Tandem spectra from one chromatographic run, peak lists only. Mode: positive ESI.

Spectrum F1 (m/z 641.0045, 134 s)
**above 30% of base peak** 602.024, 640.996, 603.026
**10-30%** 582.021

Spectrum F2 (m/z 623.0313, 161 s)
**above 30% of base peak** 623.033, 540.007, 477.990, 558.017
**10-30%** 475.994, 393.972, 455.986, 415.973, 413.978, 331.953, 541.010
**below 10%** 351.961, 457.982, 289.943

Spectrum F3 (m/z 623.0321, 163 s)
**above 30% of base peak** 623.032, 540.006, 477.989
**10-30%** 558.015, 475.993, 393.970, 455.987, 415.972, 413.976, 541.008
**below 10%** 331.953, 289.943, 457.982, 351.960

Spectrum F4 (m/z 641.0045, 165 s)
**above 30% of base peak** 602.025, 640.997
**10-30%** 104.108, 603.014, 461.117

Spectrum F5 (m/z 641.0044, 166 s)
**above 30% of base peak** 602.022
**10-30%** 641.013, 622.030, 582.018, 603.033, 551.593, 168.005, 361.915, 252.178, 604.044, 247.992

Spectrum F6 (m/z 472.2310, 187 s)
**above 30% of base peak** 184.073
**10-30%** 104.111, 472.228
**below 10%** 185.075, 126.022, 362.103, 352.844, 237.077, 251.184, 373.052

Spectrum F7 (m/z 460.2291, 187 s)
**above 30% of base peak** 184.073
**10-30%** 104.108, 256.094, 312.122
**below 10%** 340.157, 299.120, 257.091, 226.090, 222.082, 238.085, 239.095, 300.118, 326.139, 224.096

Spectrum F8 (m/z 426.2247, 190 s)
**above 30% of base peak** 184.074
**10-30%** 104.107, 125.001
**below 10%** 243.158, 185.078, 123.116, 133.100, 283.120, 424.200, 100.983, 149.098, 166.058, 214.927, 241.065

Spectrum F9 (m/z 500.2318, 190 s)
**above 30% of base peak** 184.074
**10-30%** 104.107, 256.091, 450.229, 299.111, 185.078
**below 10%** 125.003, 222.092, 312.119, 326.138, 125.061, 354.164, 281.098, 257.093

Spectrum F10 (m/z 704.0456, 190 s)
**above 30% of base peak** 644.014
**10-30%** 645.014
**below 10%** 602.008, 622.035, 184.071, 169.978, 192.892, 685.971, 434.981

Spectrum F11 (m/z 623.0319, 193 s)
**above 30% of base peak** 540.006, 623.033, 477.989, 558.017
**10-30%** 475.994, 455.988, 393.971, 413.979, 415.974, 331.954, 541.008
**below 10%** 351.960, 289.945, 457.984

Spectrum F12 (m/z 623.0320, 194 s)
**above 30% of base peak** 540.006, 623.032, 477.988, 558.018
**10-30%** 475.994, 393.971, 455.987, 415.972, 413.978, 541.011, 331.953
**below 10%** 351.959, 289.944, 457.983

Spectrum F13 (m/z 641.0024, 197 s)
**above 30% of base peak** 602.018
**10-30%** 184.071, 603.030, 582.003, 464.195, 328.002, 284.086, 259.155, 637.980, 455.217, 540.013, 268.919, 308.954, 321.141

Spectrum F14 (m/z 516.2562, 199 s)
**above 30% of base peak** 184.074
**10-30%** 412.211, 104.108
**below 10%** 413.210, 516.251, 337.157, 394.203, 229.142, 109.099, 124.998, 185.075

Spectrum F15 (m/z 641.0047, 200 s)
**above 30% of base peak** 602.026, 184.076
**10-30%** 603.029, 461.133, 104.094, 562.009, 564.124, 582.028, 133.046

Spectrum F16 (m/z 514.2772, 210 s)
**above 30% of base peak** 184.074
**10-30%** 104.109, 450.231
**below 10%** 183.113, 401.153, 247.068, 335.240, 185.084, 343.092, 225.111, 317.112

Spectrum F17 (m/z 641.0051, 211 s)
**above 30% of base peak** 602.020, 184.071
**10-30%** 540.009, 603.029, 518.004, 331.140
**below 10%** 386.061, 315.082, 246.988, 590.281, 322.070

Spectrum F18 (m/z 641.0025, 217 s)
**above 30% of base peak** 184.075, 602.016, 603.027
**10-30%** 353.959, 557.005, 407.129, 255.115

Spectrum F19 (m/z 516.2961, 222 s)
**above 30% of base peak** 184.073
**10-30%** 420.216, 452.240, 104.107
**below 10%** 208.065, 258.112, 126.022, 462.267, 253.154, 185.074, 421.213, 228.144, 163.014, 211.146

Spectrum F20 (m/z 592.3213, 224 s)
**above 30% of base peak** 409.258, 554.244, 184.074
**10-30%** 533.250, 410.262, 572.258
**below 10%** 592.318, 534.252, 411.261, 189.112, 354.239, 536.246, 331.218, 241.194

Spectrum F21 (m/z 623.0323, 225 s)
**above 30% of base peak** 540.005, 623.032, 477.990, 558.015
**10-30%** 475.993, 393.970, 455.987, 415.972, 541.008, 413.975, 331.953
**below 10%** 351.959, 289.941, 457.981

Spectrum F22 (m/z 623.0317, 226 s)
**above 30% of base peak** 540.006, 623.032, 477.989, 558.017
**10-30%** 475.994, 393.969, 455.989, 413.977, 541.010, 415.974, 331.955
**below 10%** 351.959, 457.983, 289.942

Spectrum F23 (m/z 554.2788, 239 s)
**above 30% of base peak** 184.073
**10-30%** 126.026, 500.247, 148.003
**below 10%** 393.274, 227.151, 250.108, 245.064, 337.246, 299.253, 552.227, 185.135, 493.216, 351.246

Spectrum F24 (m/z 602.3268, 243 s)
**above 30% of base peak** 184.073
**10-30%** 423.272, 412.213, 104.106
**below 10%** 185.078, 421.217, 600.293, 547.266, 146.984, 312.123, 486.263, 383.204, 299.113, 484.231

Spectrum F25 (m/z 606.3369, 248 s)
**above 30% of base peak** 547.264, 423.272, 184.074
**10-30%** 548.267, 424.278, 104.108, 606.338, 423.232, 425.211, 421.251
**below 10%** 393.272, 288.082, 604.333, 250.118

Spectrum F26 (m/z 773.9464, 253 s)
**above 30% of base peak** 462.267, 480.278, 463.270
**10-30%** 498.287, 337.251, 481.282
**below 10%** 464.268, 499.293, 516.297, 338.253, 482.274, 500.294, 517.300, 126.025

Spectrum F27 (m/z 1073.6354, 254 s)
**above 30% of base peak** 462.266, 504.312, 522.326, 505.317
**10-30%** 463.272, 480.278, 498.289, 516.298, 523.325, 337.253, 538.278
**below 10%** 481.282, 558.347, 465.273

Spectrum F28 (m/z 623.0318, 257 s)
**above 30% of base peak** 623.033, 540.007, 477.989, 558.018
**10-30%** 475.994, 393.971, 455.989, 413.977, 415.974, 541.011, 331.952
**below 10%** 351.960, 289.943, 457.982

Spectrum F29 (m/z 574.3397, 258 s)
**above 30% of base peak** 253.195, 255.210, 502.298, 126.022, 251.179, 504.311, 395.295, 271.206, 238.074, 377.284, 250.112, 209.132, 184.073, 225.165

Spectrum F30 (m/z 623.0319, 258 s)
**above 30% of base peak** 623.032, 540.006, 477.989, 558.018
**10-30%** 393.970, 475.993, 455.987, 413.975, 541.010, 415.971, 331.955
**below 10%** 351.961, 289.944, 457.981

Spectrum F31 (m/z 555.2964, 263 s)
**above 30% of base peak** 475.340, 184.074, 476.344
**10-30%** 457.330, 393.278, 267.174, 518.294
**below 10%** 500.283, 269.190, 375.266, 394.278, 185.076, 519.295, 458.336

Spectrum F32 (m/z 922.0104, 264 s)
**above 30% of base peak** 922.010
**10-30%** 592.259, 576.295
**below 10%** 593.270, 577.299, 184.072, 598.285, 789.985, 518.295, 596.303, 599.295, 594.262, 558.284, 540.269

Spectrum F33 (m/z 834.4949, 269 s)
**above 30% of base peak** 538.319, 520.309, 556.329, 539.322, 502.298
**10-30%** 521.312, 557.333, 503.299
**below 10%** 540.320, 395.292, 377.285, 522.314, 558.334, 504.299

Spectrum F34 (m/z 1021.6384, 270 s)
**above 30% of base peak** 538.319, 520.308, 412.285, 556.330, 430.294, 521.313
**10-30%** 502.301, 539.324, 413.290, 557.335, 448.308, 395.293, 503.301, 184.071

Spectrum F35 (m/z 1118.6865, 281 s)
**above 30% of base peak** 504.313, 522.324, 505.316
**10-30%** 540.334, 523.327, 558.345, 541.338, 506.315
**below 10%** 524.326, 559.348, 1115.683, 542.336, 379.299, 1116.686

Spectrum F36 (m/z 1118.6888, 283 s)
**above 30% of base peak** 504.313, 522.324, 505.317
**10-30%** 540.335, 523.327, 558.345, 506.315, 541.337
**below 10%** 524.326, 559.348, 379.299, 542.336, 1115.682, 1116.686

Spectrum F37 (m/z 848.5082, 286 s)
**above 30% of base peak** 580.328, 504.314, 522.324, 581.330
**10-30%** 505.318, 562.318, 523.329, 540.334, 582.331
**below 10%** 506.318, 544.308, 563.319, 379.300, 524.329

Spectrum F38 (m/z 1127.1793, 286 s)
**above 30% of base peak** 580.327, 522.325, 504.314, 540.334, 581.330, 558.346
**10-30%** 523.327, 505.318, 541.337, 1115.688
**below 10%** 1116.688, 559.349, 524.324, 582.330

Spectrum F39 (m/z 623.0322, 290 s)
**above 30% of base peak** 540.006, 623.031, 477.989, 558.017
**10-30%** 475.993, 393.970, 455.987, 415.971, 413.977, 541.007, 331.954
**below 10%** 351.960, 289.943, 457.984

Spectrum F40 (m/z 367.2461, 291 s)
**above 30% of base peak** 367.245, 184.070
**below 10%** 365.224, 125.001, 135.120, 261.071, 115.055, 300.889, 176.018, 191.108

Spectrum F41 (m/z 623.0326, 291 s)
**above 30% of base peak** 540.006, 623.032, 477.988
**10-30%** 558.016, 475.993, 455.988, 393.970, 413.978, 415.974, 541.009, 331.955
**below 10%** 351.961, 289.943, 457.982

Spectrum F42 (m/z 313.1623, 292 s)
**above 30% of base peak** 209.114
**10-30%** 210.112, 256.004
**below 10%** 184.071, 241.102, 162.903, 195.140, 213.033, 141.093, 163.105

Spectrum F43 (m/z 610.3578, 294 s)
**above 30% of base peak** 416.315, 341.284, 323.275
**10-30%** 184.074, 417.319, 324.274, 240.158
**below 10%** 342.285, 177.164, 266.174, 161.135, 141.023, 135.115, 151.116

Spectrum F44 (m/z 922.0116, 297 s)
**above 30% of base peak** 922.010
**10-30%** 472.302
**below 10%** 473.308, 578.276, 579.287, 562.323, 104.106, 184.073, 789.988, 677.956, 580.325, 415.307, 584.319, 432.314

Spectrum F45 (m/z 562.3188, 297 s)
**above 30% of base peak** 184.073, 148.004
**10-30%** 562.318, 104.108, 501.256, 544.308, 436.324
**below 10%** 545.311, 412.214, 146.984, 259.154, 419.295, 418.306, 377.266

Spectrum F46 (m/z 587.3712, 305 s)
**above 30% of base peak** 502.298, 503.301, 377.284
**10-30%** 157.102, 250.112, 378.286, 126.021, 184.075, 251.178, 145.102
**below 10%** 159.119, 211.146, 384.223, 279.210

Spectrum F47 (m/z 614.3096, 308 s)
**above 30% of base peak** 614.308
**10-30%** 184.071
**below 10%** 383.327, 526.272, 104.107, 255.218, 367.246, 149.999, 582.277, 227.118, 562.271, 576.264, 562.319, 576.219

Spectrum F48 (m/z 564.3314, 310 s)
**above 30% of base peak** 528.312, 148.004, 184.074
**10-30%** 529.315
**below 10%** 104.108, 546.325, 530.315, 532.305, 561.277, 547.324, 406.204, 142.939, 544.280, 562.286

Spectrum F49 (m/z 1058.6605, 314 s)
**above 30% of base peak** 506.329, 507.331
**10-30%** 524.340
**below 10%** 508.330, 525.346, 459.343, 481.295, 509.334, 201.162

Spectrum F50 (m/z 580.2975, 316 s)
**above 30% of base peak** 580.297
**10-30%** 544.277, 562.284, 184.074, 578.284
**below 10%** 563.291, 125.002, 545.275, 148.004, 422.192, 185.075, 564.291, 256.094, 312.127

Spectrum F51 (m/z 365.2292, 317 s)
**above 30% of base peak** 365.230
**10-30%** 184.069
**below 10%** 184.126, 147.118, 173.096, 172.120, 267.070

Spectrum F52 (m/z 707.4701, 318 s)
**above 30% of base peak** 365.230, 367.244, 184.073
**10-30%** 368.249, 366.232
**below 10%** 185.076

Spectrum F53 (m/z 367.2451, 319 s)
**above 30% of base peak** 367.246
**10-30%** 184.075, 365.232
**below 10%** 185.078, 182.997, 112.050, 319.166, 280.986, 325.107, 259.131, 255.185, 114.095, 166.986, 134.018

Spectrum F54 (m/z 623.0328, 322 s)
**above 30% of base peak** 623.032, 540.006, 477.989
**10-30%** 558.016, 393.969, 475.993, 455.986, 541.009, 413.978, 415.975
**below 10%** 351.958, 331.952, 478.988, 353.955

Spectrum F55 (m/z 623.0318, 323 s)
**above 30% of base peak** 540.007, 623.032, 477.989, 558.016
**10-30%** 475.994, 393.970, 455.987, 415.972, 413.977, 331.954, 541.009
**below 10%** 351.961, 289.943, 457.984

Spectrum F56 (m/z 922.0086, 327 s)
**above 30% of base peak** 922.009
**10-30%** 184.073
**below 10%** 282.283, 104.107, 185.068, 516.311, 789.995, 678.013, 381.264, 677.960, 874.498, 673.164, 262.079, 523.254

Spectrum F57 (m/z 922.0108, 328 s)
**above 30% of base peak** 922.012
**10-30%** 184.073
**below 10%** 789.990, 282.284, 677.972, 791.009, 269.149, 423.223, 303.181, 238.009, 565.960, 790.081, 243.123, 246.083

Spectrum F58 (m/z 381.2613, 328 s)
**above 30% of base peak** 381.260
**10-30%** 184.072
**below 10%** 219.089, 99.046, 256.001, 243.178, 365.267, 115.109, 187.069, 246.198, 105.070, 327.907, 250.912, 159.118

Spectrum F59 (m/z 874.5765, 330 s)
**above 30% of base peak** 516.305, 457.232
**10-30%** 104.107, 517.308, 458.236
**below 10%** 518.311, 459.235, 184.074

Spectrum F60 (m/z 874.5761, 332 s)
**above 30% of base peak** 516.306, 457.232, 104.107
**10-30%** 184.073, 517.306, 458.233
**below 10%** 105.112, 146.982, 494.316, 518.311, 517.250, 251.961, 469.124, 503.328

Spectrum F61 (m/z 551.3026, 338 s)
**above 30% of base peak** 471.345, 184.074, 472.347
**below 10%** 439.320, 453.334, 421.305, 440.316, 277.095, 185.085, 473.370, 104.109, 161.133, 287.117, 258.115

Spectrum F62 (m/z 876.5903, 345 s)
**above 30% of base peak** 518.321, 459.248
**10-30%** 519.325, 146.982, 460.252, 313.273
**below 10%** 184.073, 520.328, 314.277, 461.254

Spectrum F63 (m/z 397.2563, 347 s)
**above 30% of base peak** 296.294, 184.072, 349.232, 309.169, 223.132
**10-30%** 397.258, 297.297, 133.971, 125.000
**below 10%** 395.238, 379.242, 310.173, 115.959, 350.236

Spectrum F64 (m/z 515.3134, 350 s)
**above 30% of base peak** 459.247
**10-30%** 104.107, 313.273
**below 10%** 146.982, 460.252, 478.329

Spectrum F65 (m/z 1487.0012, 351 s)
**above 30% of base peak** 991.668, 496.341, 992.674
**10-30%** 993.680, 497.340
**below 10%** 104.107, 518.318, 1013.663, 600.446, 994.681, 599.429, 510.354, 478.324

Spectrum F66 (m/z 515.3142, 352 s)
**above 30% of base peak** 459.247, 104.107
**10-30%** 313.273, 146.981
**below 10%** 460.252, 478.324

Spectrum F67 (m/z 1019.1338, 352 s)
**above 30% of base peak** 496.339, 522.355, 184.073
**10-30%** 497.342, 518.322, 523.358, 519.324, 104.107
**below 10%** 498.346, 1014.653, 520.331, 1015.654, 524.364, 478.331

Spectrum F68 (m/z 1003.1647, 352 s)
**above 30% of base peak** 496.339, 518.319, 104.107, 184.074
**10-30%** 519.327, 497.344, 991.673, 544.335
**below 10%** 522.351, 992.683, 498.349, 459.247, 508.336, 520.333

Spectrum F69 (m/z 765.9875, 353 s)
**above 30% of base peak** 184.073, 518.321
**10-30%** 459.249, 496.337, 104.108, 519.327
**below 10%** 522.356, 734.455, 381.262, 478.321, 544.336, 497.341, 185.076, 523.368

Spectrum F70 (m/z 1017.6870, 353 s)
**above 30% of base peak** 184.073, 496.339, 522.355
**10-30%** 497.342, 523.359
**below 10%** 1017.687, 104.107, 185.077, 518.321, 478.330, 498.344, 524.362, 519.323

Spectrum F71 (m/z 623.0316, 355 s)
**above 30% of base peak** 623.031, 540.006, 477.990
**10-30%** 558.018, 455.986, 393.970, 475.993, 184.073, 413.976, 415.972, 541.010
**below 10%** 331.955, 351.961, 289.945

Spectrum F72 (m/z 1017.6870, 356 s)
**above 30% of base peak** 184.073, 496.338, 522.355
**10-30%** 104.107, 497.345, 523.357
**below 10%** 1017.687, 185.077, 518.320, 519.326, 459.249, 478.332, 498.338, 524.362

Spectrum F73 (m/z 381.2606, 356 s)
**above 30% of base peak** 381.262
**10-30%** 379.245
**below 10%** 279.159, 184.073, 209.113, 280.158, 269.228, 263.123, 349.223, 187.145, 351.258, 245.071, 352.255, 98.987

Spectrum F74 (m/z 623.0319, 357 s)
**above 30% of base peak** 623.032, 540.007, 558.016
**10-30%** 477.990, 184.073, 393.971, 475.997, 415.972, 455.988, 413.976, 541.006
**below 10%** 331.952, 289.943, 457.985

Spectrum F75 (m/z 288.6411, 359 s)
**above 30% of base peak** 256.002, 240.101, 270.966, 274.013, 184.074, 214.941
**10-30%** 252.955, 237.992, 104.109, 181.025, 125.000, 232.953
**below 10%** 257.008, 121.100

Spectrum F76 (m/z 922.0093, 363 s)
**above 30% of base peak** 922.009, 184.073
**below 10%** 104.107, 185.078, 485.262, 545.348, 522.354, 789.978, 544.336, 737.488, 125.000, 919.578, 565.982, 584.381

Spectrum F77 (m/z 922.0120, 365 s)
**above 30% of base peak** 922.008, 184.073
**below 10%** 104.105, 532.328, 544.337, 790.001, 518.331, 602.344, 459.255, 560.305, 888.604, 175.152, 412.199, 202.082

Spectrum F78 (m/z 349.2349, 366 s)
**above 30% of base peak** 349.233
**below 10%** 195.100, 184.076, 95.090, 216.047, 278.223, 345.200

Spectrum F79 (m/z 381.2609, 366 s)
**above 30% of base peak** 381.263, 184.076
**10-30%** 379.244
**below 10%** 343.215, 109.065, 177.051, 243.061, 217.019, 233.073, 245.031, 321.243, 163.005, 161.024, 167.065

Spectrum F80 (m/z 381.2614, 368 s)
**above 30% of base peak** 381.261
**10-30%** 184.075, 379.241
**below 10%** 351.249, 264.263, 161.130, 247.084, 104.109, 195.111, 213.055, 187.003, 358.199, 95.092, 195.074

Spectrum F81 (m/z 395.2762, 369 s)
**above 30% of base peak** 395.277
**10-30%** 184.074
**below 10%** 125.000, 393.212, 393.269, 182.108, 247.028, 98.988, 123.120, 185.072, 247.084, 365.273, 97.101, 251.070

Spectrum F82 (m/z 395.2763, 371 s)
**above 30% of base peak** 395.276
**10-30%** 184.075
**below 10%** 290.207, 185.075, 263.057, 124.999, 203.141, 283.255, 245.044, 264.270, 308.149, 353.183, 207.052

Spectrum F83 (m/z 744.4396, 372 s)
**above 30% of base peak** 184.073, 561.374
**10-30%** 685.367, 185.075, 744.441, 562.378
**below 10%** 146.981, 686.367, 563.378, 283.156, 305.135, 104.108, 559.348, 741.470

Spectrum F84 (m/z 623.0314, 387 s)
**above 30% of base peak** 184.073, 540.005, 623.032, 477.989
**10-30%** 558.016, 475.993, 393.971, 455.987, 415.973, 413.976
**below 10%** 541.011, 331.953, 351.961, 457.986

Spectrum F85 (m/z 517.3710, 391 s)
**above 30% of base peak** 517.370
**10-30%** 184.075
**below 10%** 459.250, 125.004, 349.186, 163.117, 229.037, 297.243, 427.336, 289.101, 239.175, 257.259, 241.083

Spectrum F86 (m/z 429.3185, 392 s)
**above 30% of base peak** 429.318
**10-30%** 311.293, 184.074
**below 10%** 324.327, 312.292, 104.109, 283.063, 185.074, 325.338, 156.019, 201.122, 225.055, 366.168, 153.114

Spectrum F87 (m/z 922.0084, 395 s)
**above 30% of base peak** 922.012, 184.073
**below 10%** 546.353, 789.998, 395.273, 185.078, 890.536, 125.000, 599.321, 396.281, 487.267, 874.492, 478.333

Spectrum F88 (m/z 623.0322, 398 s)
**above 30% of base peak** 623.032, 540.006, 184.073, 477.989, 558.016
**10-30%** 475.994, 393.972, 455.989, 541.007, 413.979, 415.971, 331.955
**below 10%** 289.942, 351.960

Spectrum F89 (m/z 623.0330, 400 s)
**above 30% of base peak** 623.032, 540.006, 184.073, 477.990
**10-30%** 558.017, 475.993, 393.970, 413.977, 455.986, 415.971, 351.959
**below 10%** 541.006, 331.953, 289.941

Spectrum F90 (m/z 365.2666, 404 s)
**above 30% of base peak** 365.266, 184.071
**10-30%** 247.084
**below 10%** 249.142, 159.122, 104.105, 363.243

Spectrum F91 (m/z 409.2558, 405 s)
**above 30% of base peak** 184.073, 409.254
**10-30%** 171.137, 290.210, 185.077
**below 10%** 239.125, 159.124, 171.102, 255.040, 109.024, 291.217, 101.058, 240.129, 125.004

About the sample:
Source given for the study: Chordata
Instrument: maXis
Material: feces (bile acid extract)
Health: no disease reported
Extract: methanol (100%)
Method: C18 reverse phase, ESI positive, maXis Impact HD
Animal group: reptile
Data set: TEST Bile Acids
Keywords: Bile Acids
